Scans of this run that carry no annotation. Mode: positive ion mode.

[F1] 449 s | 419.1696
419.1634 <100> 401.1529 <19> 355.1920 <17> 401.2062 <13> 355.1541 <13> 383.1868 <10> 173.0965 <10> 337.1809 <9> 295.1691 <9> 327.1593 <9> 197.1329 <9> 133.1014 <9> 281.1537 <8> 159.0808 <8> 131.0858 <8> 201.1272 <8> 253.1236 <7> 157.1012 <7> 313.1436 <7> 225.1282 <7> 159.1172 <7> 383.1472 <7> 357.1673 <7> 341.1384 <7> 187.1122 <7> 161.0957 <7> 211.1124 <7> 243.1374 <7>

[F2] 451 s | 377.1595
377.1574 <100> 359.1489 <28> 313.1436 <22> 331.1547 <21> 285.1496 <17> 359.1870 <17> 313.1804 <16> 341.1714 <14> 291.1960 <13> 295.1695 <13> 341.1444 <12> 173.0968 <12> 271.1330 <12> 271.1681 <11> 157.1020 <11> 225.1274 <11> 159.1167 <11> 171.1174 <11> 331.1916 <11> 119.0856 <10> 197.1320 <10> 295.1331 <10> 109.0649 <10> 123.0806 <10> 215.1068 <10> 133.1015 <10> 227.1068 <10> 149.0967 <9>

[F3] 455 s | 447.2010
429.1909 <100> 383.1861 <92> 401.1974 <92> 365.1755 <66> 215.1070 <57> 157.1018 <57> 145.1012 <56> 119.0855 <56> 95.0855 <53> 133.1015 <53> 135.0807 <53> 411.1775 <51> 295.1685 <51> 251.1433 <48> 311.1643 <47> 185.0963 <46> 123.0809 <45> 109.1016 <45> 393.1688 <45> 401.1542 <44> 173.1332 <44> 199.1103 <44> 255.1383 <41> 151.0753 <41> 159.1172 <41> 105.0702 <40> 183.1167 <40> 383.2274 <40>

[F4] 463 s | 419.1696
419.1637 <100> 401.2029 <24> 355.1917 <17> 401.1578 <16> 383.1900 <14> 355.1542 <12> 171.1171 <11> 267.1380 <10> 309.1491 <10> 159.1173 <10> 337.1794 <10> 107.0855 <10> 119.0856 <10> 327.1597 <9> 109.0650 <9> 227.1075 <9> 183.1174 <9> 337.1438 <8> 95.0858 <8> 281.1539 <8> 299.1631 <8> 341.1757 <8> 309.1865 <8> 357.1676 <8> 173.0962 <8> 199.1116 <8> 145.1014 <8> 373.1645 <8>

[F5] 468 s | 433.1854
433.1832 <100> 415.1690 <20> 369.1694 <14> 323.1638 <12> 415.2167 <11> 133.1016 <11> 119.0859 <10> 387.1814 <10> 369.2080 <10> 197.1326 <9> 215.1075 <9> 107.0856 <9> 241.1231 <8> 147.0808 <8> 171.1169 <8> 323.2009 <8> 341.1743 <7> 165.0907 <7> 227.1064 <7> 351.1966 <7> 83.0494 <7> 295.1696 <7> 397.2031 <7> 157.1015 <7> 211.1123 <7> 95.0857 <7> 93.0701 <7> 283.1336 <7>

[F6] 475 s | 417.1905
417.1966 <100> 399.1844 <20> 371.1865 <12> 353.1748 <11> 381.1685 <11> 311.1642 <10> 95.0859 <9> 173.0971 <9> 281.1539 <9> 109.0649 <8> 335.1660 <8> 195.1173 <8> 201.0910 <8> 121.1019 <8> 339.1592 <8> 353.2122 <7> 399.1369 <7> 105.0705 <7> 279.1378 <7> 93.0701 <7> 147.1171 <7> 237.1279 <7> 149.0964 <6> 283.1693 <6> 159.1175 <6> 133.1015 <6> 123.0804 <6> 81.0702 <6>

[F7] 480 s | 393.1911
393.1945 <100> 375.1824 <54> 357.1706 <43> 329.1750 <42> 283.1695 <35> 347.1864 <29> 315.1600 <28> 287.1644 <27> 311.1638 <27> 213.1279 <25> 119.0857 <25> 269.1539 <24> 145.1015 <24> 333.1699 <22> 133.1014 <21> 255.1380 <21> 171.1177 <20> 301.1806 <20> 347.1479 <20> 107.0855 <19> 283.1345 <19> 83.0495 <19> 329.1383 <18> 149.0231 <18> 201.1268 <18> 159.1172 <18> 199.1114 <17> 297.1489 <17>

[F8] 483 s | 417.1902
417.1943 <100> 399.1802 <16> 107.0857 <10> 353.1751 <9> 119.0860 <8> 399.2198 <8> 187.1115 <7> 307.1697 <7> 159.1175 <7> 371.1846 <7> 133.1014 <7> 355.1883 <7> 353.2128 <7> 213.1280 <6> 183.1163 <6> 215.1068 <6> 325.1802 <6> 145.1012 <6> 265.1599 <6> 85.0650 <6> 381.1676 <6> 381.2090 <6> 79.0544 <6> 91.0544 <6> 109.0650 <6> 171.1166 <6> 293.1533 <6> 157.1021 <5>

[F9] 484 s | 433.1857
433.1826 <100> 415.1750 <20> 157.1015 <13> 145.1011 <12> 369.1703 <12> 121.1014 <11> 281.1539 <10> 133.1017 <10> 415.2217 <10> 323.1644 <10> 109.1012 <10> 185.1327 <10> 161.0958 <9> 387.1791 <9> 131.0862 <9> 351.1593 <9> 123.0803 <9> 189.1276 <9> 151.0758 <9> 323.2005 <8> 159.1171 <8> 119.0859 <8> 149.0969 <8> 147.0804 <8> 295.1695 <8> 171.1170 <8> 201.1271 <8> 183.1171 <7>

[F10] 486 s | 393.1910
393.1940 <100> 329.1746 <41> 375.1798 <36> 357.1702 <28> 347.1863 <26> 311.1649 <25> 157.1017 <20> 209.1325 <20> 269.1540 <19> 149.0237 <19> 375.1416 <19> 119.0855 <19> 315.1589 <18> 145.1014 <18> 241.1590 <18> 187.1121 <17> 283.1692 <17> 255.1377 <17> 287.1653 <16> 150.0271 <16> 229.1228 <16> 107.0858 <16> 225.1284 <16> 171.1169 <16> 185.1321 <16> 357.1322 <16> 95.0857 <16> 227.1066 <16>

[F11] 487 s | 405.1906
405.1941 <100> 387.1808 <32> 341.1745 <22> 369.1701 <20> 299.1635 <15> 359.1866 <15> 343.1898 <13> 183.1167 <13> 133.1016 <13> 295.1692 <12> 107.0857 <12> 157.1008 <12> 387.1403 <11> 345.1698 <11> 171.1163 <10> 313.1793 <10> 119.0855 <10> 281.1533 <10> 327.1603 <10> 323.1635 <10> 267.1391 <10> 131.0857 <10> 173.0965 <10> 147.0805 <9> 197.0969 <9> 215.1073 <9> 159.1171 <9> 169.1015 <9>

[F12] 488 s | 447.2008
447.2052 <100> 429.1901 <17> 93.0703 <14> 157.1018 <14> 411.1766 <13> 383.1850 <12> 337.1790 <12> 401.1605 <12> 119.0852 <12> 365.2139 <12> 387.1809 <11> 133.1014 <11> 95.0854 <11> 225.1276 <11> 241.1229 <11> 145.1015 <11> 107.0860 <11> 109.0649 <10> 135.0803 <10> 365.1736 <10> 285.1492 <10> 173.0956 <10> 169.1013 <10> 355.1922 <9> 149.0962 <9> 429.2366 <9> 369.1696 <9> 429.1434 <9>

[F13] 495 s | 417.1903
417.1940 <100> 399.1815 <16> 371.1859 <14> 381.2064 <12> 353.1751 <11> 133.1014 <10> 145.1012 <9> 211.1490 <9> 311.1648 <9> 81.0702 <9> 381.1671 <8> 95.0851 <8> 107.0858 <8> 173.0959 <8> 109.0650 <8> 241.1225 <7> 95.0491 <7> 119.0854 <7> 309.1845 <6> 143.0861 <6> 219.1026 <6> 157.1024 <6> 197.1330 <6> 325.1442 <6> 159.1169 <6> 279.1398 <6> 353.2135 <6> 161.0957 <6>

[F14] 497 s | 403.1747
403.1717 <100> 385.1600 <16> 311.1648 <14> 339.1966 <14> 385.2021 <14> 339.1589 <9> 357.1694 <9> 357.2077 <9> 197.1325 <8> 95.0856 <8> 293.1547 <8> 367.1913 <7> 343.1550 <7> 311.1982 <7> 313.1806 <7> 367.1540 <7> 145.1018 <7> 131.0859 <7> 213.1272 <6> 119.0855 <6> 175.1114 <6> 325.1461 <6> 133.1014 <6> 325.1810 <6> 199.1125 <6> 195.1170 <6> 149.0965 <6> 225.1277 <6>

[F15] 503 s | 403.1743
403.1707 <100> 385.2003 <15> 339.1967 <12> 339.1606 <11> 357.1708 <10> 227.1442 <9> 385.1619 <9> 311.1645 <9> 173.0965 <9> 159.1172 <8> 357.2090 <8> 367.1930 <8> 187.1114 <8> 195.1168 <8> 157.1017 <8> 297.1839 <8> 95.0857 <7> 251.1434 <7> 145.1012 <7> 121.1014 <7> 311.2021 <7> 133.1006 <7> 385.2426 <7> 341.1731 <7> 283.1693 <7> 253.1227 <7> 105.0702 <7> 269.1527 <7>

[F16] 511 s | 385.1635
369.1678 <100> 341.1750 <100> 369.2070 <76> 323.1634 <61> 281.1543 <60> 95.0857 <55> 295.2281 <53> 327.1610 <53> 171.1169 <53> 369.1303 <51> 109.1016 <48> 95.0495 <47> 121.1014 <46> 277.2173 <43> 109.0650 <42> 173.0965 <42> 225.1269 <41> 105.0702 <41> 351.1958 <41> 145.1016 <41> 295.1698 <40> 159.1171 <39> 343.1902 <38> 161.0964 <38> 133.1013 <37> 277.1605 <37> 93.0703 <36> 131.0858 <35>

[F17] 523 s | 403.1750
385.1637 <100> 339.1954 <93> 385.2016 <86> 367.1909 <80> 107.0858 <72> 270.2428 <67> 357.2068 <65> 357.1699 <65> 109.1015 <60> 321.1856 <59> 121.1014 <57> 311.1636 <55> 145.1015 <54> 105.0699 <52> 95.0851 <50> 225.1287 <49> 169.1010 <49> 371.1497 <45> 339.1589 <44> 143.0854 <41> 227.1435 <41> 311.2005 <41> 173.1313 <40> 283.1707 <40> 269.1557 <38> 367.1520 <38> 119.0858 <38> 343.1902 <37>

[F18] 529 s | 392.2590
392.2587 <100> 149.0236 <26> 150.0269 <12> 375.1802 <5> 357.1698 <4> 188.1432 <3> 329.1755 <3> 339.1609 <2> 311.1646 <2> 374.1652 <2> 269.1536 <2> 315.1591 <2> 357.2078 <2> 283.1701 <2> 328.1968 <2> 292.2059 <1> 159.1173 <1> 167.0345 <1> 375.1401 <1> 357.1330 <1> 175.1346 <1> 231.1395 <1> 243.1389 <1> 255.1380 <1> 125.0590 <1>

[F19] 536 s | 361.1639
361.1627 <100> 343.1883 <14> 343.1537 <12> 315.1596 <12> 297.1849 <9> 226.2168 <8> 325.1802 <8> 297.1488 <7> 315.1957 <7> 145.1013 <6> 241.1228 <6> 325.1411 <6> 185.1333 <5> 119.0858 <5> 211.1482 <5> 213.1282 <5> 107.0854 <5> 209.1327 <5> 185.0964 <5> 199.1118 <5> 283.1694 <5> 269.1541 <5> 81.0702 <5> 301.1444 <5> 95.0858 <5> 171.1169 <4> 255.1391 <4> 225.1644 <4>

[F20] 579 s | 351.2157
351.2149 <100> 315.1963 <19> 287.2012 <13> 95.0857 <13> 145.1016 <11> 159.1170 <10> 107.0856 <10> 333.2053 <7> 315.1589 <7> 121.1013 <7> 287.1649 <6> 205.1221 <6> 147.1170 <6> 231.1385 <6> 333.1703 <6> 173.1327 <6> 189.1279 <6> 217.1225 <6> 203.1068 <5> 305.1741 <5> 109.1013 <5> 187.1482 <5> 93.0700 <5> 273.1841 <5> 157.1017 <4> 171.1175 <4> 215.1435 <4> 185.1329 <4>

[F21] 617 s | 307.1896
307.1889 <100> 289.1805 <73> 167.0706 <37> 121.1013 <12> 261.1861 <9> 95.0856 <8> 133.1014 <7> 145.1013 <7> 243.1750 <7> 233.1540 <6> 159.1170 <6> 109.0651 <6> 271.1694 <6> 247.1703 <5> 149.0599 <5> 109.1013 <5> 107.0857 <5> 123.0805 <5> 105.0702 <5> 127.0759 <5> 187.1484 <5> 93.0701 <5> 173.1332 <5> 85.0650 <4> 163.1120 <4> 125.0599 <4> 147.1169 <4> 119.0857 <4>

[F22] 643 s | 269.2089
237.0913 <100> 269.2096 <71> 209.0599 <26>

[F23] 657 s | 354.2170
318.2407 <100> 354.2169 <26> 192.0997 <14> 178.1204 <8>

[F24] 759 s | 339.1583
339.1557 <100> 142.9389 <96> 298.3105 <12> 83.0858 <6> 209.0799 <6> 155.9305 <5> 206.0094 <4>

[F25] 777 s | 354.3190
95.0160 <100> 93.0368 <58> 331.3037 <54> 131.0887 <50> 117.0730 <47> 79.0214 <43> 313.2915 <38> 75.0264 <19> 77.0058 <17> 354.3190 <16> 107.0524 <11> 97.1019 <9> 135.0837 <9> 96.9949 <7> 147.0839 <7> 153.8349 <5> 81.0005 <5>

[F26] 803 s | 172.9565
150.0143 <100> 149.9406 <73> 122.0194 <70> 90.9033 <27> 131.9299 <16> 132.0037 <16> 99.0033 <13> 167.9511 <8>

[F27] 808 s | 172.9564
150.0143 <100> 122.0194 <69> 149.9406 <22> 132.0037 <15> 99.0034 <14> 90.9033 <8> 131.9299 <5>

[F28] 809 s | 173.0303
150.0144 <100> 122.0194 <65> 149.9406 <16> 132.0037 <15> 99.0034 <12> 90.9033 <6>

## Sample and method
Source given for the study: environmental samples
Mass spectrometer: Q Exactive
Method: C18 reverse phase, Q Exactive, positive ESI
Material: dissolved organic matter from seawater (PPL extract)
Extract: solid phase extraction (PPL), methanol
Title: Lab ETNP 2017 and 2018
Tags: DOM, marine metabolomes
Repository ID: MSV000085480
